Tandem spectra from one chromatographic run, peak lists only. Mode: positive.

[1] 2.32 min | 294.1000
mz=132.0977 int=18, mz=133.1044 int=10, mz=160.0538 int=100, mz=161.0609 int=72, mz=247.1618 int=6
mz=248.1649 int=11

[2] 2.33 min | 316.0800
mz=154.1772 int=24, mz=156.1989 int=16, mz=168.1992 int=7, mz=195.1611 int=18, mz=207.1559 int=9
mz=211.1882 int=29, mz=213.1763 int=8, mz=225.1904 int=16, mz=239.1861 int=100, mz=253.2274 int=28
mz=255.2520 int=8, mz=256.3230 int=39, mz=258.1986 int=5, mz=271.1803 int=32

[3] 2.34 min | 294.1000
mz=132.0542 int=18, mz=133.0818 int=10, mz=160.0611 int=100, mz=161.0295 int=72, mz=247.0956 int=6
mz=248.1268 int=11

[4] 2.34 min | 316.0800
mz=154.1443 int=23, mz=156.1753 int=17, mz=163.1931 int=9, mz=195.1764 int=18, mz=207.1696 int=9
mz=211.1685 int=31, mz=213.1738 int=9, mz=225.1887 int=15, mz=239.1765 int=100, mz=253.2126 int=29
mz=255.2709 int=9, mz=256.2545 int=35, mz=258.1855 int=11, mz=271.2050 int=32

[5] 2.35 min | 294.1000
mz=132.0918 int=18, mz=133.0926 int=10, mz=160.0576 int=100, mz=161.0651 int=76, mz=247.1415 int=6
mz=248.1382 int=12

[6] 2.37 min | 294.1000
mz=132.1066 int=18, mz=133.0673 int=10, mz=160.0990 int=100, mz=161.0534 int=75, mz=247.1100 int=5
mz=248.1313 int=12

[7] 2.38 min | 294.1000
mz=132.1096 int=19, mz=133.0979 int=10, mz=160.1221 int=100, mz=161.0596 int=75, mz=247.1423 int=6
mz=248.1479 int=11

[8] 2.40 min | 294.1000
mz=132.0819 int=16, mz=133.1113 int=7, mz=160.0792 int=100, mz=161.0608 int=57, mz=247.1595 int=8
mz=248.1298 int=8

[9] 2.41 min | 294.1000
mz=132.1122 int=19, mz=133.0880 int=8, mz=160.0941 int=100, mz=161.0908 int=59, mz=247.1241 int=6
mz=248.1555 int=9

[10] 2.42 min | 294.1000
mz=132.1028 int=17, mz=133.0821 int=11, mz=160.0814 int=100, mz=161.0545 int=80, mz=247.1657 int=6
mz=248.1353 int=13

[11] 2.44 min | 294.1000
mz=132.1165 int=19, mz=133.1359 int=10, mz=160.1066 int=100, mz=161.1081 int=80, mz=247.1754 int=5
mz=248.2095 int=12

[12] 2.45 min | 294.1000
mz=132.1103 int=19, mz=133.1176 int=9, mz=160.0958 int=100, mz=161.0924 int=71, mz=247.1551 int=7
mz=248.1499 int=11

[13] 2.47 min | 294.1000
mz=132.0863 int=19, mz=133.0725 int=8, mz=160.0279 int=100, mz=161.0689 int=60, mz=247.1429 int=7
mz=248.1317 int=10

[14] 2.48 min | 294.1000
mz=132.0898 int=18, mz=133.0725 int=10, mz=160.0922 int=100, mz=161.0628 int=76, mz=247.1422 int=6
mz=248.1266 int=11

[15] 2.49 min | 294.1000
mz=132.1321 int=18, mz=133.1032 int=12, mz=160.0805 int=100, mz=161.0793 int=85, mz=247.1783 int=6
mz=248.1298 int=12

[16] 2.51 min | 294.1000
mz=132.0529 int=20, mz=133.0762 int=8, mz=160.0407 int=100, mz=161.0493 int=64, mz=247.1306 int=7
mz=248.1124 int=8

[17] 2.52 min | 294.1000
mz=132.1096 int=19, mz=133.0908 int=10, mz=160.1008 int=100, mz=161.0726 int=81, mz=247.1572 int=6
mz=248.1517 int=11

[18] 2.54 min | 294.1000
mz=132.1079 int=17, mz=133.1025 int=8, mz=160.1118 int=100, mz=161.0808 int=65, mz=247.1670 int=7
mz=248.1686 int=9

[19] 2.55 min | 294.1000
mz=132.1212 int=19, mz=133.1078 int=10, mz=160.0829 int=100, mz=161.1081 int=71, mz=247.1270 int=6
mz=248.1525 int=11

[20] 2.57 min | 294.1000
mz=132.1293 int=20, mz=133.1301 int=9, mz=160.0967 int=100, mz=161.0816 int=74, mz=247.1397 int=6
mz=248.1479 int=11

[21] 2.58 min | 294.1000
mz=132.0775 int=18, mz=133.0647 int=9, mz=160.0394 int=100, mz=161.0552 int=72, mz=247.1260 int=6
mz=248.1049 int=11

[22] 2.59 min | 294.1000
mz=132.0987 int=18, mz=133.0916 int=8, mz=160.0584 int=100, mz=161.0662 int=57, mz=247.0965 int=6
mz=248.1441 int=8

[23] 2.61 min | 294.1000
mz=132.0821 int=19, mz=133.0611 int=7, mz=160.0594 int=100, mz=161.0348 int=61, mz=247.1347 int=7
mz=248.1039 int=8

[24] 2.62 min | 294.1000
mz=132.1010 int=17, mz=133.0930 int=7, mz=160.0919 int=100, mz=161.0788 int=55, mz=247.1685 int=7
mz=248.1683 int=8

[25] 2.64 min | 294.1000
mz=132.0849 int=17, mz=133.1221 int=12, mz=160.1064 int=100, mz=161.0915 int=87, mz=247.1677 int=5
mz=248.1505 int=12

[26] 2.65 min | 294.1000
mz=132.1062 int=19, mz=133.0993 int=8, mz=160.0985 int=100, mz=161.0623 int=61, mz=247.1530 int=7
mz=248.1585 int=10

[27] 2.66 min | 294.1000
mz=132.0613 int=17, mz=133.0808 int=9, mz=160.0524 int=100, mz=161.0595 int=76, mz=247.1254 int=6
mz=248.1604 int=9

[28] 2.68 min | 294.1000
mz=132.0677 int=18, mz=133.0785 int=9, mz=160.0825 int=100, mz=161.0741 int=75, mz=247.1366 int=6
mz=248.1622 int=12

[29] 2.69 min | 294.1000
mz=132.0954 int=17, mz=133.0928 int=8, mz=160.0941 int=100, mz=161.0633 int=64, mz=247.1370 int=7
mz=248.1385 int=10

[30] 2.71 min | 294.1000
mz=132.1063 int=19, mz=133.1148 int=10, mz=160.0854 int=100, mz=161.0731 int=75, mz=247.1768 int=6
mz=248.1638 int=12

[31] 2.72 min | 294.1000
mz=132.0944 int=19, mz=133.0900 int=7, mz=160.0478 int=100, mz=161.0484 int=51, mz=247.1542 int=8
mz=248.1642 int=8

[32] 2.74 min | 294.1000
mz=132.1197 int=17, mz=133.1069 int=8, mz=160.0459 int=100, mz=161.0579 int=71, mz=247.1970 int=7
mz=248.1586 int=11

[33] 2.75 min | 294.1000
mz=132.1259 int=18, mz=133.1037 int=9, mz=160.0993 int=100, mz=161.1013 int=83, mz=247.1748 int=5
mz=248.1510 int=13

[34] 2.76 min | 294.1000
mz=132.1178 int=17, mz=133.1123 int=8, mz=160.0774 int=100, mz=161.0925 int=60, mz=247.1477 int=6
mz=248.1558 int=9

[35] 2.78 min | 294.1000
mz=132.0761 int=18, mz=133.0597 int=9, mz=160.0798 int=100, mz=161.0564 int=71, mz=247.1325 int=6
mz=248.1320 int=12

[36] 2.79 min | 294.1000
mz=132.1268 int=18, mz=133.1216 int=9, mz=160.0857 int=100, mz=161.1053 int=67, mz=247.2017 int=7
mz=248.1601 int=11

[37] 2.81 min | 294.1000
mz=132.1283 int=19, mz=133.1250 int=10, mz=160.0773 int=100, mz=161.0772 int=75, mz=247.1917 int=7
mz=248.1811 int=11

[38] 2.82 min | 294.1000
mz=132.0927 int=16, mz=133.1110 int=9, mz=160.0795 int=100, mz=161.0783 int=72, mz=247.1691 int=6
mz=248.1539 int=10

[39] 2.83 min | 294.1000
mz=132.1105 int=15, mz=133.0913 int=7, mz=160.0982 int=100, mz=161.0500 int=51, mz=247.1230 int=7
mz=248.1330 int=8

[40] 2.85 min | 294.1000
mz=132.1311 int=17, mz=133.1028 int=9, mz=160.1361 int=100, mz=161.0923 int=71, mz=247.1807 int=7
mz=248.2137 int=12

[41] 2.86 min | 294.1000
mz=132.0779 int=19, mz=133.0872 int=8, mz=160.0566 int=100, mz=161.0584 int=68, mz=247.1072 int=8
mz=248.1413 int=11

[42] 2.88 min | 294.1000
mz=132.0751 int=18, mz=133.0869 int=7, mz=160.0536 int=100, mz=161.0407 int=59, mz=247.1134 int=6
mz=248.1345 int=9

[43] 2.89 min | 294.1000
mz=132.0746 int=17, mz=133.0760 int=6, mz=160.0941 int=100, mz=161.0500 int=51, mz=247.1400 int=7
mz=248.1252 int=7

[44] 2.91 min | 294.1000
mz=132.0766 int=18, mz=133.0858 int=10, mz=160.0707 int=100, mz=161.0488 int=70, mz=247.1360 int=7
mz=248.1055 int=11

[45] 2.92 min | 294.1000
mz=132.1159 int=19, mz=133.1116 int=9, mz=160.1049 int=100, mz=161.0837 int=62, mz=247.1215 int=7
mz=248.1432 int=10

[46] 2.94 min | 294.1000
mz=132.1130 int=17, mz=160.0356 int=100, mz=161.0537 int=48, mz=247.1328 int=8, mz=248.1524 int=7

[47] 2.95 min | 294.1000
mz=132.1113 int=19, mz=133.1088 int=9, mz=160.0880 int=100, mz=161.0841 int=73, mz=247.1488 int=6
mz=248.1658 int=11

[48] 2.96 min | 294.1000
mz=132.0924 int=20, mz=133.0605 int=9, mz=160.0658 int=100, mz=161.0567 int=76, mz=247.1191 int=6
mz=248.1475 int=11

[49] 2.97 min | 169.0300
mz=126.1336 int=10, mz=127.1397 int=4, mz=141.0790 int=100, mz=151.1007 int=7, mz=152.0536 int=36

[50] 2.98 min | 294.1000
mz=132.0770 int=18, mz=133.1039 int=9, mz=160.0793 int=100, mz=161.0541 int=66, mz=247.1169 int=6
mz=248.1096 int=10

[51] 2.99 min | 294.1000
mz=132.1242 int=19, mz=133.0766 int=9, mz=160.0828 int=100, mz=161.0717 int=74, mz=247.1474 int=7
mz=248.1472 int=11

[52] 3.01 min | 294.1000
mz=132.1001 int=17, mz=133.0872 int=10, mz=160.0791 int=100, mz=161.0551 int=77, mz=247.1380 int=6
mz=248.1617 int=13

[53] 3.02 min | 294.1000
mz=132.0865 int=16, mz=133.0844 int=6, mz=160.0840 int=100, mz=161.0727 int=48, mz=247.1123 int=8
mz=248.1288 int=7

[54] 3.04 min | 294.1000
mz=132.1021 int=18, mz=133.0908 int=8, mz=160.0840 int=100, mz=161.0759 int=63, mz=247.1675 int=8
mz=248.1212 int=9

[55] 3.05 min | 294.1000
mz=132.0935 int=18, mz=133.0483 int=8, mz=160.0710 int=100, mz=161.0425 int=58, mz=247.1244 int=7
mz=248.1097 int=9

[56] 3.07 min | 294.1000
mz=132.1228 int=18, mz=133.1484 int=9, mz=160.1076 int=100, mz=161.0865 int=70, mz=247.1742 int=6
mz=248.1853 int=12

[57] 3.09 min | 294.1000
mz=132.0741 int=18, mz=133.0660 int=8, mz=160.0919 int=100, mz=161.0576 int=68, mz=247.1488 int=7
mz=248.1597 int=10

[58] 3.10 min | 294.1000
mz=132.0555 int=18, mz=133.0927 int=8, mz=160.0813 int=100, mz=161.0357 int=63, mz=247.1260 int=6
mz=248.1257 int=9

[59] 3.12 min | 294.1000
mz=132.0855 int=18, mz=133.0882 int=7, mz=160.0290 int=100, mz=161.0542 int=56, mz=247.1244 int=7
mz=248.1162 int=9

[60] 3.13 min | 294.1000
mz=132.0918 int=19, mz=133.0722 int=8, mz=160.0643 int=100, mz=161.0578 int=56, mz=247.1461 int=7
mz=248.1526 int=8

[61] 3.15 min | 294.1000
mz=132.1350 int=19, mz=133.1115 int=8, mz=160.1067 int=100, mz=161.0765 int=66, mz=247.1344 int=6
mz=248.2668 int=10

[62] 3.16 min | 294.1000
mz=132.0934 int=17, mz=133.0932 int=8, mz=160.0889 int=100, mz=161.0625 int=60, mz=247.1595 int=7
mz=248.1109 int=8

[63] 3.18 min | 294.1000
mz=132.0854 int=17, mz=133.0544 int=8, mz=160.0686 int=100, mz=161.0470 int=60, mz=247.1042 int=7
mz=248.1106 int=8

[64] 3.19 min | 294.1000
mz=132.1176 int=19, mz=133.0936 int=12, mz=160.0752 int=100, mz=161.0729 int=95, mz=247.1500 int=5
mz=248.1666 int=15

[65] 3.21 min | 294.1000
mz=132.0783 int=17, mz=133.0638 int=8, mz=160.0658 int=100, mz=161.0488 int=68, mz=247.1578 int=7
mz=248.1509 int=11

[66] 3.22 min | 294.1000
mz=132.1022 int=17, mz=133.1188 int=9, mz=160.1071 int=100, mz=161.0588 int=64, mz=247.1643 int=6
mz=248.1469 int=10

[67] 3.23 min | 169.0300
mz=126.1007 int=10, mz=141.0792 int=100, mz=142.0522 int=4, mz=151.0484 int=6, mz=152.0239 int=36

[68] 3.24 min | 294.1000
mz=132.1048 int=18, mz=133.1123 int=10, mz=160.1192 int=100, mz=161.0798 int=79, mz=247.1488 int=5
mz=248.1456 int=11

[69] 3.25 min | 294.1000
mz=132.0846 int=19, mz=133.0573 int=9, mz=160.0631 int=100, mz=161.0395 int=72, mz=247.1303 int=7
mz=248.1339 int=11

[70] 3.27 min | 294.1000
mz=132.1163 int=17, mz=133.1189 int=9, mz=160.0968 int=100, mz=161.0655 int=66, mz=247.2241 int=7
mz=248.1705 int=10

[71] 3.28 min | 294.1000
mz=132.0837 int=18, mz=133.0776 int=9, mz=160.0689 int=100, mz=161.0363 int=77, mz=247.1240 int=6
mz=248.1466 int=12

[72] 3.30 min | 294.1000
mz=132.0800 int=19, mz=133.0898 int=11, mz=160.0423 int=100, mz=161.0470 int=82, mz=247.0715 int=6
mz=248.1174 int=12

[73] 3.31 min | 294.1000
mz=132.0913 int=18, mz=133.0716 int=6, mz=160.0280 int=100, mz=161.0406 int=49, mz=247.1122 int=8
mz=248.1562 int=7

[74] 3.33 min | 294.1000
mz=132.0715 int=17, mz=133.0934 int=9, mz=160.0731 int=100, mz=161.0519 int=72, mz=247.1385 int=5
mz=248.0858 int=12

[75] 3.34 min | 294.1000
mz=132.0959 int=19, mz=133.0803 int=10, mz=160.0400 int=100, mz=161.0399 int=76, mz=247.1191 int=7
mz=248.0954 int=10

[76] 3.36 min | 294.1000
mz=132.0872 int=17, mz=133.1104 int=11, mz=160.0752 int=100, mz=161.0675 int=75, mz=247.1543 int=5
mz=248.1454 int=12

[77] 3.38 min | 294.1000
mz=132.0739 int=17, mz=133.0640 int=7, mz=160.0640 int=100, mz=161.0482 int=53, mz=247.0825 int=7
mz=248.1197 int=9

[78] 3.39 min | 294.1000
mz=132.1187 int=18, mz=133.1207 int=7, mz=160.0565 int=100, mz=161.0806 int=56, mz=247.1538 int=7
mz=248.1571 int=9

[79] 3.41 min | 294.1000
mz=132.0884 int=19, mz=133.1033 int=8, mz=160.0877 int=100, mz=161.0868 int=57, mz=247.1460 int=7
mz=248.1427 int=9

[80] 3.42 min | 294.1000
mz=132.0810 int=19, mz=133.0489 int=10, mz=160.0508 int=100, mz=161.0263 int=75, mz=247.1155 int=7
mz=248.1049 int=11

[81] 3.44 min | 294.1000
mz=132.0866 int=19, mz=133.0773 int=9, mz=160.0569 int=100, mz=161.0747 int=72, mz=247.1341 int=7
mz=248.1280 int=11

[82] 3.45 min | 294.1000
mz=132.0806 int=18, mz=133.1067 int=5, mz=160.0551 int=100, mz=161.0436 int=43, mz=247.1345 int=8
mz=248.1255 int=7

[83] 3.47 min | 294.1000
mz=132.1016 int=16, mz=133.0790 int=8, mz=160.0719 int=100, mz=161.0495 int=65, mz=247.1324 int=7
mz=248.1536 int=10

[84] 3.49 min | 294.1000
mz=132.0962 int=17, mz=133.0887 int=9, mz=160.0764 int=100, mz=161.0720 int=75, mz=247.1399 int=6
mz=248.1574 int=11

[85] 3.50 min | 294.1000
mz=132.1215 int=17, mz=133.1128 int=9, mz=160.1196 int=100, mz=161.0629 int=74, mz=247.1606 int=6
mz=248.1656 int=12

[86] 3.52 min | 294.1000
mz=132.0848 int=17, mz=133.0555 int=10, mz=160.0478 int=100, mz=161.0363 int=74, mz=247.1357 int=6
mz=248.1320 int=12

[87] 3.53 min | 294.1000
mz=132.0929 int=18, mz=133.0573 int=7, mz=160.0335 int=100, mz=161.0327 int=57, mz=247.1027 int=8
mz=248.0992 int=9

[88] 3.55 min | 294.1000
mz=132.1188 int=18, mz=133.1383 int=8, mz=160.0399 int=100, mz=161.0614 int=74, mz=247.0868 int=6
mz=248.1360 int=12

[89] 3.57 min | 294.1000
mz=132.1230 int=19, mz=133.0971 int=8, mz=160.1136 int=100, mz=161.0820 int=61, mz=247.1415 int=7
mz=248.1832 int=10

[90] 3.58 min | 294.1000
mz=132.0972 int=17, mz=133.1086 int=8, mz=160.1002 int=100, mz=161.0662 int=59, mz=247.1483 int=7
mz=248.1292 int=9

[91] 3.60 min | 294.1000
mz=132.0485 int=18, mz=133.0712 int=10, mz=160.0310 int=100, mz=161.0267 int=73, mz=247.1404 int=8
mz=248.1091 int=11

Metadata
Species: Homo sapiens
MS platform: LTQ Orbitrap Velos (Thermo Scientific)
Preparation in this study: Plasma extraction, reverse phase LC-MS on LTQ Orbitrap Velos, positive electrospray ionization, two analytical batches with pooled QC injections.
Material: maternal plasma
Dataset: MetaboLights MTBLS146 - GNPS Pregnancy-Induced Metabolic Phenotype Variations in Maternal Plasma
